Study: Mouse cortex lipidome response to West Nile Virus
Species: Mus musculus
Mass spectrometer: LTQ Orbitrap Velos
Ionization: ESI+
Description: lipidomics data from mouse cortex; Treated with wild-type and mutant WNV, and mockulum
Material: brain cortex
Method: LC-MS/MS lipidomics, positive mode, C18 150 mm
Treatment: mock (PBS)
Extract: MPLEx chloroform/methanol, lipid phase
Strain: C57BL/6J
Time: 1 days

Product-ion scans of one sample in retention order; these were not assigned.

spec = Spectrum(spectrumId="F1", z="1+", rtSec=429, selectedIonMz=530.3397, peakList={221.0015: 100, 222.0545: 7, 292.2082: 6, 294.3225: 4, 467.3706: 9, 485.1983: 8, 512.2486: 23, 513.2011: 31})

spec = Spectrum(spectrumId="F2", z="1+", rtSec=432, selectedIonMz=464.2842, peakList={99.0784: 12, 109.0998: 4, 113.0568: 11, 136.9882: 4, 144.0000: 4, 155.1826: 6, 157.0542: 9, 179.1425: 4, 271.1085: 4, 334.1340: 29, 348.9713: 4, 357.1915: 4, 364.2210: 5, 376.4086: 5, 381.1118: 5, 383.4379: 4, 401.2822: 10, 404.1827: 10, 406.1587: 4, 413.9999: 6, 417.4561: 5, 419.2529: 42, 428.0806: 10, 432.2182: 11, 433.0564: 6, 446.1779: 100, 447.2359: 73})

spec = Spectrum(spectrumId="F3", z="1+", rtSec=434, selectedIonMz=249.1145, peakList={123.1464: 9, 132.1633: 8, 135.0988: 14, 145.1850: 7, 147.1339: 8, 151.9138: 14, 161.1631: 6, 165.0850: 13, 169.1416: 6, 176.1544: 5, 179.1380: 12, 181.0833: 13, 184.1459: 6, 187.0775: 14, 189.1642: 22, 191.2375: 11, 193.1649: 10, 203.1503: 18, 206.0428: 20, 207.1108: 16, 208.2003: 11, 213.0997: 10, 217.1377: 11, 220.0861: 49, 221.1176: 19, 230.2387: 6, 231.1676: 100, 232.0925: 23})

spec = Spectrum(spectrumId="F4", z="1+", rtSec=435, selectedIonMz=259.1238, peakList={133.0968: 7, 161.1699: 14, 171.1438: 6, 173.0336: 6, 175.1800: 18, 189.0918: 6, 201.2119: 4, 203.0201: 48, 204.0623: 5, 213.1264: 5, 215.2545: 6, 227.1495: 9, 231.1241: 7, 241.1537: 100, 242.1134: 32})

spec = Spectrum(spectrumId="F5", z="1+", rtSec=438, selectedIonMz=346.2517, peakList={118.0650: 6, 200.1431: 21, 264.1745: 11, 346.2524: 100})

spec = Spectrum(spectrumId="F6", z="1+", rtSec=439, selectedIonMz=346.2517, peakList={112.9475: 52, 118.0853: 6, 154.9788: 4, 172.1676: 8, 200.0635: 100, 246.0297: 4, 264.2287: 28, 283.1561: 8, 292.1877: 14, 301.1195: 88, 310.2213: 5, 328.0808: 32, 329.1882: 21})

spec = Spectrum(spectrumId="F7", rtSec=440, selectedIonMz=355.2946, peakList={180.0990: 12, 193.1656: 6, 199.2134: 16, 208.1165: 10, 209.1745: 6, 239.1403: 12, 241.1351: 7, 251.2902: 5, 255.1618: 10, 266.9767: 51, 267.9875: 10, 274.1762: 12, 275.0383: 6, 283.2049: 9, 291.0982: 14, 292.3281: 44, 295.2423: 8, 297.1352: 6, 299.0151: 20, 305.2733: 7, 307.2194: 6, 309.3866: 12, 310.1772: 100, 319.0796: 14, 322.0393: 6, 323.2671: 14, 337.2664: 75, 338.2703: 10})

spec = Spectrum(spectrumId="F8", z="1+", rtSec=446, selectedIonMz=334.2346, peakList={119.0886: 11, 155.0334: 7, 170.9341: 5, 176.0867: 15, 177.0970: 27, 194.1379: 48, 194.9655: 7, 200.0883: 9, 206.0464: 17, 208.1552: 11, 220.2127: 18, 222.2291: 11, 224.2410: 4, 226.7877: 9, 230.0801: 5, 231.0836: 5, 234.1256: 47, 256.0091: 15, 270.2771: 8, 272.0676: 6, 274.9459: 11, 287.1811: 12, 288.9145: 5, 298.2622: 16, 302.0913: 5, 316.2196: 100, 317.2685: 20, 320.1131: 5})

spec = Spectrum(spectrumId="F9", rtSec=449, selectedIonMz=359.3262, peakList={185.0529: 23, 193.0718: 14, 210.0352: 100, 211.0414: 41, 276.1037: 5, 277.2287: 11, 278.2416: 5, 293.2322: 5, 294.1567: 32, 296.1907: 24, 311.1786: 5, 312.1671: 19, 313.3304: 5, 314.1956: 33, 324.2294: 8, 341.1370: 33, 342.2631: 48})

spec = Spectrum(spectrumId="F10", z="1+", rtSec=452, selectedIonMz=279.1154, peakList={116.0511: 7, 148.1342: 7, 149.1361: 8, 166.1927: 9, 221.2345: 8, 222.0194: 7, 223.9854: 9, 236.1342: 7, 245.3016: 16, 262.2187: 31, 263.2279: 100})

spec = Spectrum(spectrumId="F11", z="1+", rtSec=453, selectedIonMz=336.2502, peakList={79.1063: 11, 130.1537: 7, 132.1357: 8, 180.1930: 5, 184.0496: 9, 206.0548: 44, 220.1726: 9, 224.2085: 9, 234.0687: 12, 238.1701: 10, 248.9532: 22, 250.0874: 10, 263.9764: 5, 272.1613: 6, 273.2116: 15, 276.0573: 14, 280.0128: 6, 290.0237: 8, 291.2357: 47, 292.3464: 8, 294.1090: 9, 301.1756: 5, 307.0703: 6, 308.1327: 11, 317.2466: 6, 318.2402: 77, 319.1907: 100})

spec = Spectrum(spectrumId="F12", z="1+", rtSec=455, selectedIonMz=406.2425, peakList={187.1373: 4, 265.1262: 6, 276.1613: 14, 343.2039: 100, 361.2058: 60, 388.2921: 18, 389.2883: 11})

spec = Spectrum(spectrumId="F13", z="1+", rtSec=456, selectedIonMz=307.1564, peakList={260.0808: 9, 263.1386: 4, 277.0859: 100, 289.0822: 41, 290.1522: 14})

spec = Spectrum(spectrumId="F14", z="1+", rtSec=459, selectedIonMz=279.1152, peakList={116.0362: 7, 123.1276: 4, 133.0535: 5, 137.0534: 6, 147.1208: 4, 148.0282: 8, 148.9987: 5, 151.1176: 6, 163.0702: 5, 167.0577: 5, 177.1060: 6, 205.0019: 23, 207.9900: 8, 218.9404: 6, 221.0107: 9, 233.2788: 5, 243.1923: 33, 244.1564: 8, 261.1615: 100, 262.1686: 67})

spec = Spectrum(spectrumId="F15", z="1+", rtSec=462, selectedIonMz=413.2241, peakList={111.0440: 1, 193.1214: 1, 221.1103: 11, 222.1140: 1, 413.2252: 100})

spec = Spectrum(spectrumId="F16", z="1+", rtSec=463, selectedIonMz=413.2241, peakList={129.0017: 5, 220.9970: 11, 249.0543: 3, 255.1333: 13, 263.1294: 5, 269.1669: 13, 273.1240: 6, 277.0832: 3, 279.1656: 2, 297.0614: 2, 301.1090: 2, 314.3085: 2, 323.3206: 2, 329.1008: 2, 341.1937: 5, 353.1220: 4, 355.2744: 2, 368.2231: 14, 376.9427: 5, 381.3052: 3, 395.2652: 49, 396.3876: 3, 413.2199: 100})

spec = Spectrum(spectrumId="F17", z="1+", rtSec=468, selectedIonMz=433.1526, peakList={215.0724: 10, 222.9844: 10, 244.8926: 14, 279.0637: 28, 320.9237: 55, 322.8554: 17, 335.1444: 9, 377.0360: 100, 415.2080: 12, 433.1577: 35})

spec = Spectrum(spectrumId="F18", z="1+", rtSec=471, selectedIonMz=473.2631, peakList={116.0134: 6, 128.9541: 14, 158.9920: 6, 206.0726: 10, 221.1105: 85, 222.1135: 61, 223.1066: 21, 233.0832: 24, 235.0802: 15, 245.1107: 28, 246.1140: 16, 249.0831: 9, 249.2397: 6, 260.0980: 7, 261.1037: 8, 276.1286: 15, 277.1325: 17, 282.9196: 6, 288.7197: 8, 304.1194: 9, 325.3871: 6, 332.1493: 11, 343.1475: 8, 344.1504: 30, 360.1490: 47, 361.1538: 100, 362.1514: 13})

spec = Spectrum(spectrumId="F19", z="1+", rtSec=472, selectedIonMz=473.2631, peakList={233.0536: 5, 235.0239: 12, 267.1279: 5, 353.2191: 5, 360.0922: 5, 410.3478: 4, 413.0230: 6, 415.1916: 12, 417.2126: 7, 427.2899: 16, 428.3831: 15, 429.1990: 7, 430.2680: 6, 437.3005: 13, 438.3381: 5, 441.3228: 9, 455.2070: 100, 456.1156: 36})

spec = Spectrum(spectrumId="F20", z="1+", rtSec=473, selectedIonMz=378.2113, peakList={85.0947: 4, 136.0723: 5, 208.8864: 15, 223.0164: 25, 224.0668: 18, 232.1916: 5, 241.9330: 8, 248.9859: 45, 250.1330: 20, 251.0193: 41, 264.1392: 4, 265.0979: 7, 272.1576: 5, 276.2035: 6, 292.9354: 8, 293.8953: 7, 307.3639: 6, 318.0147: 8, 320.3025: 15, 333.1145: 43, 334.0513: 6, 336.6958: 6, 342.1300: 5, 343.2273: 20, 346.2819: 9, 360.1618: 100, 361.1507: 41})

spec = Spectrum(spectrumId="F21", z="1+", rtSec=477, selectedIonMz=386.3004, peakList={218.0617: 5, 249.0813: 4, 256.2746: 7, 260.0374: 5, 274.1823: 5, 276.1516: 35, 304.0882: 6, 305.0675: 12, 323.2350: 100, 326.3189: 5, 327.2741: 5, 328.2339: 12, 341.0105: 56, 350.2569: 15, 351.3474: 4, 354.1696: 9, 368.1396: 42, 369.1056: 11})

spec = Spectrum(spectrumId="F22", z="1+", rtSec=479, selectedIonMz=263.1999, peakList={93.0698: 17, 95.0855: 13, 105.0698: 10, 107.0854: 15, 109.1009: 11, 119.0854: 15, 121.1010: 22, 133.1010: 17, 135.1166: 22, 147.1166: 21, 149.1322: 18, 161.0958: 9, 161.1322: 20, 163.1476: 14, 171.1162: 8, 175.1115: 10, 179.1066: 8, 189.1271: 8, 193.1221: 13, 203.1791: 26, 207.1374: 16, 217.1583: 7, 217.1948: 7, 221.1529: 9, 227.1791: 14, 245.1893: 18, 246.1848: 12, 263.1981: 100})

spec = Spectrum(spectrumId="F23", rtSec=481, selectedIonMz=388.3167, peakList={93.9515: 12, 121.1425: 9, 128.9527: 22, 163.0749: 32, 182.1188: 11, 210.9798: 14, 221.1108: 14, 229.7863: 10, 243.2105: 16, 261.2202: 40, 278.2464: 40, 279.2302: 42, 296.2585: 12, 313.8728: 10, 323.3894: 10, 331.1287: 22, 332.1331: 62, 352.2454: 100, 365.7534: 12, 370.2041: 14, 381.1292: 10})

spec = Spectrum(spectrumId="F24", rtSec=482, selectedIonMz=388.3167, peakList={163.0040: 5, 278.2558: 57, 290.1383: 4, 294.1712: 14, 296.1823: 80, 325.2394: 12, 330.2726: 4, 331.1548: 4, 332.1971: 15, 343.1776: 100, 352.4131: 19, 356.1370: 8, 370.2264: 19, 371.2236: 20})

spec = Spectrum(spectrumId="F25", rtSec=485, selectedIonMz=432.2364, peakList={193.1478: 5, 215.1370: 9, 216.1163: 7, 223.0894: 6, 245.0120: 14, 279.0318: 29, 318.9061: 8, 319.9998: 15, 320.9223: 46, 321.9384: 25, 322.8706: 8, 377.0545: 100, 387.2465: 58, 414.2034: 21, 415.2252: 13})

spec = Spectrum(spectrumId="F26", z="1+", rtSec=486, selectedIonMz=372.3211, peakList={129.1176: 7, 147.0538: 8, 233.0892: 8, 242.1631: 7, 259.1334: 15, 260.1877: 23, 287.0055: 11, 290.2546: 5, 309.2290: 20, 314.1506: 4, 327.1147: 58, 334.2833: 100, 335.1243: 6, 336.2824: 26, 340.2865: 12, 354.2015: 18, 355.2479: 11, 356.0808: 95})

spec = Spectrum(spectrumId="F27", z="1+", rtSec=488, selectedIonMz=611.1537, peakList={355.0081: 18, 356.0347: 28, 555.0873: 100})

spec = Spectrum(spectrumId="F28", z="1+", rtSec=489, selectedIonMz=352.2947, peakList={128.9529: 10, 180.0992: 49, 204.0575: 5, 205.0609: 5, 210.1094: 15, 234.0873: 5, 270.2421: 9, 282.1605: 5, 316.1656: 13, 317.1477: 8, 334.1753: 100, 334.2347: 4})

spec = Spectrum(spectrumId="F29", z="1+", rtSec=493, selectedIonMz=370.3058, peakList={194.1147: 6, 208.1304: 13, 220.1304: 11, 316.2241: 6, 328.0813: 5, 334.2348: 100})

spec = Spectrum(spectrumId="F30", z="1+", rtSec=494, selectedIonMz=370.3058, peakList={208.0711: 4, 284.9017: 5, 294.1432: 8, 307.1706: 4, 312.1919: 6, 325.1672: 37, 328.0556: 5, 334.1808: 100, 335.1281: 4, 352.1663: 12, 353.1889: 16})

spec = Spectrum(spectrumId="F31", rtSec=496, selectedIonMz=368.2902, peakList={91.0811: 26, 128.9534: 100, 239.0477: 27, 266.1385: 23, 292.2255: 33, 314.2108: 32, 327.0768: 86, 332.2191: 57})

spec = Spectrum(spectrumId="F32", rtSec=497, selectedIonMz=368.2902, peakList={174.1022: 5, 175.0833: 9, 179.0827: 5, 203.1842: 7, 212.2105: 5, 217.1644: 5, 222.2047: 5, 226.1366: 6, 240.2331: 8, 242.1734: 11, 268.1499: 5, 269.1862: 6, 283.2157: 5, 286.9079: 4, 288.2191: 10, 305.2406: 41, 309.0040: 13, 310.2216: 50, 311.0663: 8, 311.9927: 11, 316.9798: 5, 323.2314: 67, 324.1304: 6, 332.2111: 19, 333.2025: 7, 336.2333: 6, 350.3078: 100, 351.2016: 74})

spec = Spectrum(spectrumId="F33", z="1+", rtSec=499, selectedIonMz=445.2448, peakList={128.9533: 16, 149.0444: 7, 193.1221: 48, 195.1172: 4, 221.1104: 100, 233.0841: 15, 249.0774: 9, 289.1087: 6, 341.0183: 15, 359.0284: 25, 413.2249: 38, 427.2156: 16})

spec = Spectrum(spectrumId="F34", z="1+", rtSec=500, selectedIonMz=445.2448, peakList={188.9617: 5, 221.0286: 18, 233.0601: 6, 249.1125: 5, 289.0410: 4, 307.1090: 8, 360.2065: 5, 364.6775: 4, 387.0673: 5, 400.2538: 11, 413.2001: 88, 414.1996: 6, 427.1831: 100, 428.3491: 20, 429.0502: 56, 436.2780: 6, 438.9626: 5})

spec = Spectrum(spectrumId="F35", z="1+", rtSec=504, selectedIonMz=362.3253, peakList={158.1271: 4, 169.1626: 4, 176.1428: 7, 227.2323: 7, 232.1919: 7, 248.1119: 4, 262.1432: 5, 280.3003: 5, 299.1953: 22, 303.9528: 5, 317.1682: 100, 330.2715: 5, 344.3374: 34, 345.1470: 55, 345.7603: 6})

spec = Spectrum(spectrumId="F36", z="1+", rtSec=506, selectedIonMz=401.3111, peakList={193.1111: 5, 199.1297: 11, 211.1182: 5, 217.0551: 6, 231.0837: 5, 233.0854: 7, 236.1939: 14, 241.1484: 7, 268.0377: 10, 271.2178: 6, 273.2050: 4, 275.2486: 10, 285.2745: 9, 299.1618: 4, 301.2111: 7, 316.2426: 24, 318.1613: 6, 338.2829: 11, 341.3429: 10, 359.3326: 4, 365.3280: 32, 383.2773: 100, 384.2489: 29})

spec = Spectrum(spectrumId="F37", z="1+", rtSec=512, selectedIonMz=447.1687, peakList={259.0128: 5, 335.0440: 11, 391.1069: 100, 447.1691: 20})

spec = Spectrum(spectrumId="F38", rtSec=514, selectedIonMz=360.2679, peakList={200.1375: 7, 202.0791: 6, 246.1154: 6, 277.1988: 4, 278.2624: 11, 297.1641: 8, 315.2138: 60, 316.0193: 7, 328.1680: 100, 342.1552: 32, 343.2159: 13})

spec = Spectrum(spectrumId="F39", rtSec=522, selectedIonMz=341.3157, peakList={128.9532: 6, 179.0618: 6, 206.0728: 32, 258.0443: 100, 287.1304: 7, 323.1074: 16})

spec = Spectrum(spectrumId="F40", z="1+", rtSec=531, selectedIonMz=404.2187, peakList={199.1909: 8, 231.1019: 9, 318.9376: 10, 321.1997: 68, 341.2642: 6, 344.0897: 6, 358.1643: 8, 359.1460: 6, 370.1617: 5, 372.3040: 5, 386.1090: 60, 387.1437: 100, 394.9216: 12})

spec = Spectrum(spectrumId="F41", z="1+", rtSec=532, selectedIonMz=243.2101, peakList={131.0855: 30, 135.1723: 8, 145.0656: 20, 147.1034: 43, 149.0760: 5, 159.1577: 46, 161.1635: 35, 163.1150: 10, 169.1524: 4, 173.1471: 100, 175.1178: 16, 187.0910: 43, 189.1248: 8, 201.1394: 45, 211.2059: 7, 215.1759: 22, 225.1564: 8})

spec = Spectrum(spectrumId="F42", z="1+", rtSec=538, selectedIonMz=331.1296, peakList={83.1189: 6, 174.9385: 54, 181.0281: 8, 227.1058: 5, 231.0503: 40, 275.0085: 100})

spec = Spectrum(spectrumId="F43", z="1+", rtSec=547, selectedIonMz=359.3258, peakList={276.1920: 8, 296.2887: 39, 313.3157: 6, 314.2170: 100, 341.2701: 14, 342.2351: 9})

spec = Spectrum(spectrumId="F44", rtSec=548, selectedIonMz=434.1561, peakList={215.1661: 4, 216.0687: 11, 222.9865: 6, 223.9706: 9, 244.9169: 13, 246.0063: 5, 279.0872: 9, 280.0311: 32, 320.9551: 25, 321.9613: 32, 322.9164: 4, 336.1648: 6, 377.0670: 40, 378.0416: 100, 388.1645: 7, 389.1812: 39, 398.3664: 8, 416.2330: 11})

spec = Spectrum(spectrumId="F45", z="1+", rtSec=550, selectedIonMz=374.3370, peakList={128.1236: 10, 148.1758: 8, 169.9491: 9, 191.9471: 9, 214.1719: 16, 227.9104: 13, 233.1771: 13, 234.0636: 18, 248.2564: 8, 255.2219: 39, 256.1778: 8, 274.3344: 9, 276.1362: 10, 289.0631: 15, 291.0751: 7, 293.2574: 10, 302.0797: 14, 304.2267: 14, 308.2977: 7, 311.0002: 21, 314.0879: 11, 319.1038: 7, 328.3733: 10, 329.2988: 39, 342.3130: 19, 356.2787: 100, 357.2698: 62, 358.1015: 41})

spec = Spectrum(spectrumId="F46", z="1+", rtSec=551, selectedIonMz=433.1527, peakList={215.0755: 10, 222.9710: 8, 244.9194: 9, 279.0342: 31, 320.9467: 40, 322.9531: 6, 335.1253: 14, 377.0340: 85, 387.1753: 16, 388.1626: 100, 415.1507: 6})

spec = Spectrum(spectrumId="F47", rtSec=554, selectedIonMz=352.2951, peakList={124.0460: 5, 164.0975: 7, 165.0237: 18, 171.1156: 7, 176.9611: 11, 191.1429: 8, 194.0934: 29, 195.1456: 37, 202.1196: 14, 206.0907: 7, 224.1765: 7, 262.8950: 5, 265.1276: 9, 269.9176: 6, 279.2290: 11, 282.2108: 7, 289.1030: 14, 292.3089: 37, 294.2776: 16, 307.3240: 10, 320.1511: 27, 324.3460: 8, 334.2253: 100, 335.1644: 62})

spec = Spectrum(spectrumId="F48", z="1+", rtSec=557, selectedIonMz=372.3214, peakList={129.0559: 8, 130.0687: 7, 146.9334: 13, 148.0113: 5, 206.0537: 6, 242.1231: 11, 259.1210: 24, 260.1922: 46, 269.2256: 6, 287.2214: 5, 291.2010: 6, 301.3345: 4, 309.1348: 27, 327.1823: 48, 336.2889: 27, 354.2885: 28, 355.2572: 22, 356.1552: 100})

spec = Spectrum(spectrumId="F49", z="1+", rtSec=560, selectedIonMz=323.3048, peakList={261.2562: 4, 277.2313: 4, 278.1966: 100, 305.1446: 48, 306.2220: 11})

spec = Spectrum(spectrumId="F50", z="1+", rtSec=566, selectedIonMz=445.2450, peakList={128.8644: 5, 230.0623: 7, 239.0307: 5, 243.1307: 5, 256.2676: 7, 263.2159: 7, 275.1758: 9, 301.9546: 8, 306.2979: 7, 307.3792: 8, 308.2857: 5, 314.2940: 13, 325.3680: 5, 351.3283: 8, 357.2353: 7, 360.3196: 75, 382.2766: 6, 383.2766: 12, 397.8531: 6, 400.4669: 14, 409.0586: 6, 409.7192: 8, 410.7456: 8, 413.3551: 12, 427.2676: 36, 428.4368: 20, 429.2364: 100})

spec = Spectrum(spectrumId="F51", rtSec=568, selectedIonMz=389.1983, peakList={175.0154: 5, 233.0834: 4, 277.0727: 6, 332.1336: 30, 333.1357: 100, 389.1977: 28})
